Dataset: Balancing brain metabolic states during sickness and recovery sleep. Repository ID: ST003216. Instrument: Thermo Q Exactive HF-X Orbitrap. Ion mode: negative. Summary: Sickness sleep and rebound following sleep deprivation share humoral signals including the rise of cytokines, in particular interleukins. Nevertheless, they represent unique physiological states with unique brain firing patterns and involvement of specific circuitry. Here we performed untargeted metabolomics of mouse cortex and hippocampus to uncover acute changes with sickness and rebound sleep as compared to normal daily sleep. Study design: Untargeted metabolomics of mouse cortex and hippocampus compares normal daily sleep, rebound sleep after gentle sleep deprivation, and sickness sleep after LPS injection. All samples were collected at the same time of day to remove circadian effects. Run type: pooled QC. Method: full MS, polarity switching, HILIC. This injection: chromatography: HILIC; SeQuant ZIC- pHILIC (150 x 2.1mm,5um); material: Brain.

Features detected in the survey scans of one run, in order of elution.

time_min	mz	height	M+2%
3.12	917.9815	3.2e5	-
3.14	117.0192	6.9e5	-
3.15	138.0195	3.1e6	-
3.15	191.0196	1.8e6	-
3.15	103.0400	1.6e6	-
3.15	219.1066	1.5e6	-
3.15	169.0981	3.9e5	-
3.15	146.0821	3.6e5	-
3.15	309.1125	3.6e5	-
3.15	114.9361	3.1e5	-
3.19	170.9967	6.1e5	-
3.21	219.1753	2.6e6	-
3.21	129.0920	2.4e6	-
3.23	157.1232	3.7e6	-
3.23	168.0135	3.0e5	-
3.25	187.0417	2.2e6	-
3.25	83.0250	1.7e6	-
3.25	109.0405	1.1e6	-
3.25	82.0410	6.8e5	-
3.25	168.9992	6.6e5	-
3.25	107.0362	6.4e5	-
3.25	132.0565	5.3e5	-
3.25	136.0514	5.0e5	-
3.25	120.0566	4.7e5	-
3.25	111.0562	4.3e5	-
3.25	163.0615	3.6e5	-
3.25	81.0458	3.3e5	-
3.25	148.0514	3.0e5	-
3.27	138.0195	3.3e6	-
3.29	255.2328	3.6e6	-
3.29	87.0452	3.4e6	-
3.29	124.0514	3.6e5	-
3.29	281.0988	3.3e5	-
3.30	89.0183	4.3e6	-
3.30	93.0344	3.7e6	-
3.30	353.1451	8.4e5	-
3.34	111.0198	2.9e6	-
3.38	115.0763	4.5e6	-
3.38	87.0087	2.2e6	-
3.42	156.9632	6.1e5	-
3.45	87.0452	3.5e6	-
3.45	89.2694	1.2e6	-
3.45	88.7802	1.1e6	-
3.47	87.0088	3.7e6	-
3.47	157.1232	3.5e6	-
3.47	236.0046	7.9e5	-
3.47	289.0371	5.5e5	-
3.49	106.0409	3.3e6	-
3.49	273.0761	7.1e5	-
3.51	78.9589	3.2e5	-
3.55	179.0559	9.4e5	-
3.55	130.0953	3.3e5	-
3.57	186.0454	3.8e6	28
3.57	109.0405	1.3e6	-
3.57	205.1596	3.7e5	-
3.62	377.0406	6.5e5	-
3.62	160.0613	6.4e5	-
3.62	120.0565	4.3e5	-
3.62	270.9753	3.7e5	-
3.66	191.0196	2.3e6	-
3.66	178.0178	1.1e6	-
3.66	253.2172	3.8e5	-
3.68	89.0265	4.4e6	-
3.68	89.0316	4.2e6	-
3.68	129.0192	3.4e6	-
3.68	138.0195	3.0e6	-
3.68	223.1186	5.3e5	-
3.70	219.1752	2.5e6	-
3.70	84.0091	9.2e5	-
3.72	89.0310	3.5e6	-
3.72	73.0294	2.0e6	-
3.73	91.0288	2.1e6	-
3.75	89.0318	1.2e6	-
3.77	129.0920	2.2e6	-
3.77	125.0242	3.4e5	-
3.79	91.0285	1.7e6	-
3.79	89.0181	1.5e6	-
3.81	103.0400	2.9e6	-
3.83	89.0274	3.9e5	-
3.85	103.0399	2.7e6	-
3.85	129.0920	2.3e6	-
3.85	89.0313	1.8e6	-
3.87	96.9695	1.2e6	-
3.87	85.0295	9.9e5	-
3.88	169.0174	1.2e6	-
3.88	239.0437	1.0e6	8
3.88	91.0291	8.9e5	-
3.90	157.1232	3.9e6	-
3.90	119.0348	4.9e5	-
3.92	103.0399	1.6e6	-
3.96	191.0196	4.4e6	-
3.96	169.0175	1.7e6	5
3.96	90.0277	1.6e6	-
3.98	101.0607	4.3e6	-
3.98	93.0345	3.7e6	-
3.98	143.1076	3.2e6	-
3.98	129.0920	2.4e6	-
3.98	84.0090	1.0e6	-
3.98	417.1166	6.3e5	-
4.00	171.1389	1.5e6	-
4.02	115.0399	9.2e5	-
4.03	73.0294	2.0e6	-
4.03	85.0294	1.2e6	-
4.03	540.1757	4.6e5	-
4.03	637.1602	3.7e5	-
4.05	138.0195	3.6e6	-
4.05	255.2328	3.3e6	-
4.05	533.1863	3.1e6	3
4.05	219.1752	2.7e6	-
4.05	541.1720	1.9e6	-
4.05	135.0441	1.9e6	-
4.05	107.0362	9.1e5	-
4.05	448.0404	7.8e5	11
4.07	477.1772	1.1e6	7
4.09	134.0594	7.9e5	-
4.09	466.1021	5.8e5	-
4.09	288.0713	5.2e5	-
4.11	152.0022	8.6e5	-
4.13	101.0607	4.0e6	-
4.13	143.1076	3.1e6	-
4.13	140.9862	3.5e5	-
4.15	157.1232	3.9e6	-
4.15	106.0410	2.1e6	-
4.15	134.0354	5.9e5	-
4.17	134.0349	5.7e5	-
4.18	134.0589	3.7e5	-
4.20	135.0505	2.6e6	-
4.20	91.0301	6.1e5	-
4.20	132.0566	5.0e5	-
4.20	120.0566	3.6e5	-
4.22	83.0250	9.9e5	-
4.22	109.0406	9.0e5	-
4.22	82.0410	3.4e5	-
4.24	91.0220	4.3e6	-
4.24	96.9695	1.2e6	-
4.26	112.0515	2.3e6	-
4.26	116.0352	6.0e5	-
4.26	372.9706	3.7e5	-
4.28	143.1076	2.9e6	-
4.28	135.0661	2.6e6	-
4.28	235.0394	3.3e5	-
4.30	294.9932	4.9e5	-
4.32	115.0400	8.8e5	-
4.32	76.9700	5.6e5	-
4.34	112.0516	2.6e6	-
4.34	285.0744	1.3e6	-
4.34	315.0851	1.0e6	-
4.35	106.0410	3.3e6	-
4.35	93.0013	6.4e5	-
4.37	171.1390	1.4e6	-
4.39	71.0138	6.8e5	-
4.41	138.0196	3.3e6	-
4.45	143.1077	3.0e6	-
4.45	76.9700	5.7e5	-
4.45	155.0098	4.8e5	-
4.47	101.0607	4.3e6	-
4.47	115.0400	8.7e5	-
4.47	335.0791	5.9e5	-
4.47	135.0624	3.6e5	-
4.47	135.0801	3.1e5	-
4.49	138.0195	3.5e6	-
4.49	124.9913	2.3e6	-
4.49	85.0295	1.9e6	-
4.50	129.0920	2.4e6	-
4.50	71.0138	8.6e5	-
4.52	157.1233	4.0e6	-
4.52	69.0345	1.4e6	-
4.54	174.0406	9.4e5	-
4.54	94.9902	3.5e5	-
4.54	171.0428	3.2e5	-
4.54	72.9931	2.9e5	-
4.56	143.1076	3.3e6	-
4.56	239.0399	1.3e6	-
4.56	126.9871	7.9e5	-
4.56	76.9700	6.0e5	-
4.56	354.1398	4.1e5	-
4.56	238.1277	3.4e5	-
4.56	264.1087	2.9e5	-
4.58	85.0294	2.6e6	-
4.58	111.0199	1.1e6	-
4.58	132.0566	6.7e5	-
4.58	91.0301	6.6e5	-
4.58	423.1850	5.3e5	-
4.58	120.0566	4.9e5	-
4.58	177.0224	4.5e5	-
4.58	79.9573	3.9e5	-
4.58	136.0514	3.6e5	-
4.58	238.0436	3.4e5	-
4.58	110.0359	3.4e5	-
4.58	105.0457	3.3e5	-
4.58	118.0410	3.2e5	-
4.58	147.0298	3.2e5	-
4.58	163.0619	3.0e5	-
4.58	135.0586	2.9e5	-
4.60	283.2641	2.4e6	-
4.60	278.1291	1.4e6	42
4.60	161.0626	5.2e5	-
4.60	96.9773	4.6e5	-
4.60	181.0717	4.1e5	-
4.62	69.0345	1.8e6	-
4.62	179.0560	8.2e5	-
4.62	123.0216	4.5e5	-
4.62	99.0087	4.2e5	-
4.62	125.0024	4.0e5	-
4.64	255.2329	3.6e6	-
4.64	219.1753	2.8e6	-
4.64	73.0294	2.0e6	-
4.64	405.1241	3.5e5	-
4.65	253.1292	7.7e5	-
4.65	135.0528	7.5e5	-
4.65	126.9955	4.3e5	-
4.65	135.0711	3.7e5	-
4.67	157.1232	4.0e6	-
4.67	106.0409	3.9e6	-
4.67	69.0345	1.8e6	-
4.67	134.0490	1.2e6	-
4.67	135.0638	1.1e6	-
4.67	132.0566	4.0e5	-
4.67	82.0410	3.4e5	-
4.67	148.0515	3.0e5	-
4.69	129.0920	2.5e6	-
4.69	107.0362	4.5e5	-
4.69	125.9906	4.4e5	-
4.69	106.9807	4.4e5	-
4.69	195.0443	3.0e5	-
4.71	138.0195	3.4e6	-
4.71	126.9870	2.5e6	-
4.71	79.9573	6.0e5	-
4.71	317.0180	3.8e5	-
4.73	121.0294	4.3e6	-
4.73	135.0789	1.3e6	-
4.73	135.0547	4.0e5	-
4.75	93.0345	3.5e6	-
4.75	85.0294	2.0e6	-
4.75	73.0294	1.9e6	-
4.75	151.0399	7.8e5	-
4.75	123.0215	5.3e5	-
4.75	144.0301	3.9e5	-
4.75	372.1046	3.7e5	-
4.75	315.0027	3.6e5	-
4.77	336.0791	8.4e5	12
4.77	110.0246	7.2e5	-
4.77	76.9700	6.1e5	-
4.77	387.1215	5.2e5	-
4.77	135.0699	3.9e5	-
4.77	135.0798	3.5e5	-
4.79	369.0607	3.2e6	4
4.80	495.1175	3.1e5	-
4.84	103.0148	2.0e6	-
4.84	76.9700	6.3e5	-
4.84	119.0348	4.7e5	-
4.86	143.1076	3.0e6	-
4.86	166.9935	1.3e6	-
4.88	255.2329	3.4e6	-
4.90	138.0195	3.5e6	-
4.90	454.1501	6.4e5	-
4.90	245.0777	5.1e5	-
4.94	132.0566	3.8e5	-
4.96	87.0451	3.8e6	-
4.96	143.1076	3.1e6	-
4.96	164.0716	1.9e6	-
4.96	84.0090	1.3e6	-
4.96	96.9695	1.2e6	-
4.96	112.9855	7.7e5	-
5.01	146.0458	1.1e6	-
5.01	84.0090	9.6e5	-
5.01	193.0715	5.8e5	-
5.03	91.0220	4.3e6	-
5.03	143.1076	3.0e6	-
5.03	73.0294	2.0e6	-
5.05	138.0195	3.3e6	-
5.05	328.0451	2.6e6	-
5.05	166.9935	1.2e6	-
5.05	135.9450	9.2e5	-
5.05	93.0012	6.2e5	-
5.07	101.0607	4.4e6	-
5.07	121.0294	3.9e6	-
5.07	217.0828	1.7e6	-
5.07	106.0408	6.4e5	-
5.07	322.1141	4.4e5	-
5.07	96.9773	4.2e5	-
5.09	219.1753	2.8e6	-
5.11	346.1188	4.6e5	-
5.11	99.0087	3.6e5	-
5.13	107.0362	6.4e5	-
5.13	120.0565	4.6e5	-
5.13	132.0565	4.1e5	-
5.13	105.0456	3.1e5	-
5.14	75.0087	1.1e6	-
5.14	173.0954	1.0e6	-
5.14	92.0253	6.7e5	-
5.14	91.0300	6.2e5	-
5.16	128.0352	3.8e6	-
5.16	83.0250	1.3e6	-
5.16	189.0403	8.3e5	-
5.16	82.0410	5.4e5	-
5.16	136.0514	3.7e5	-
5.16	111.0562	3.3e5	-
5.18	193.0716	1.3e6	-
5.18	187.0722	7.6e5	-
5.20	237.1244	2.2e6	-
5.20	146.0457	2.0e6	-
5.20	217.0828	2.0e6	-
5.20	173.0954	1.1e6	-
5.20	147.0450	3.0e5	-
5.22	156.0752	3.4e5	-
5.28	217.0829	1.9e6	-
5.28	189.0403	1.0e6	-
5.31	106.0410	4.1e6	-
5.31	109.0406	9.4e5	-
5.31	91.0301	5.2e5	-
5.31	107.0362	5.1e5	-
5.31	132.0566	3.9e5	-
5.31	120.0566	2.9e5	-
5.33	235.0822	1.2e6	-
5.35	101.0607	4.2e6	-
5.35	166.9935	1.2e6	-
5.37	91.0220	4.3e6	-
5.41	189.0404	7.5e5	-
5.43	138.0195	3.3e6	-
5.45	85.0294	1.2e6	-
5.47	115.0764	4.4e6	-
5.47	174.0407	7.6e5	-
5.50	95.9801	6.5e5	-
5.56	85.0294	1.2e6	-
5.56	102.0559	6.6e5	-
5.62	123.0215	3.3e5	-
5.65	107.0362	3.3e6	-
5.65	109.0406	1.8e6	-
5.65	132.0566	1.7e6	-
5.65	163.0622	1.2e6	-
5.65	148.0516	9.4e5	-
5.65	145.0513	8.0e5	-
5.65	120.0566	7.7e5	-
5.65	134.0359	7.3e5	-
5.65	91.0301	7.1e5	-
5.65	136.0515	7.1e5	-
5.65	157.0513	6.0e5	-
5.65	159.0669	5.1e5	-
5.65	150.0671	5.0e5	-
5.65	124.0515	4.7e5	-
5.65	118.0410	4.6e5	-
5.65	110.0358	3.1e5	-
5.65	189.0775	3.0e5	-
5.65	82.0410	3.0e5	-
5.65	105.0457	2.9e5	-
5.67	130.0872	5.7e5	-
5.69	138.0195	3.5e6	-
5.69	87.0451	3.4e6	-
5.69	187.0723	2.5e6	-
5.69	73.0294	2.1e6	-
5.75	137.1044	7.5e5	-
5.81	87.0451	3.4e6	-
5.81	78.9188	1.4e6	-
5.81	84.0090	1.0e6	-
5.81	112.9855	6.9e5	-
5.81	142.9171	4.8e5	-
5.81	140.9192	4.6e5	-
5.81	252.9352	3.8e5	-
5.81	254.9332	3.8e5	-
5.81	123.0215	3.7e5	-
5.83	130.0872	3.6e6	-
5.83	96.9695	1.3e6	-
5.84	132.0566	2.3e6	-
5.84	121.0518	1.8e6	-
5.84	133.0518	1.2e6	-
5.84	91.0301	9.8e5	-
5.84	136.0515	9.3e5	-
5.84	83.0250	8.3e5	-
5.84	171.0666	7.2e5	-
5.84	82.0410	6.9e5	-
5.84	92.0254	5.2e5	-
5.84	134.0471	5.0e5	-
5.84	173.0827	4.6e5	-
5.84	149.0467	4.5e5	-
5.84	107.0250	3.9e5	-
5.84	110.0359	3.2e5	-
5.86	138.0195	3.4e6	-
5.88	157.1233	4.2e6	-
5.88	115.0400	9.3e5	-
5.88	95.9801	7.7e5	-
5.88	96.9773	5.0e5	-
5.90	121.0294	4.0e6	-
5.90	93.0345	3.6e6	-
5.90	80.9168	1.7e6	-
5.90	320.0920	4.1e5	-
5.92	87.0451	3.3e6	-
5.92	270.9458	1.0e6	92
5.92	173.0090	4.3e5	-
5.92	132.0301	4.2e5	-
5.94	76.9700	7.2e5	-
5.94	162.0672	4.5e5	-
5.98	109.0406	2.9e6	-
5.98	131.0362	1.3e6	-
5.98	148.0515	1.3e6	-
5.98	163.0624	1.3e6	-
5.98	91.0301	1.1e6	-
5.98	134.0359	1.0e6	-
5.98	171.0677	9.8e5	-
5.98	157.0519	9.7e5	-
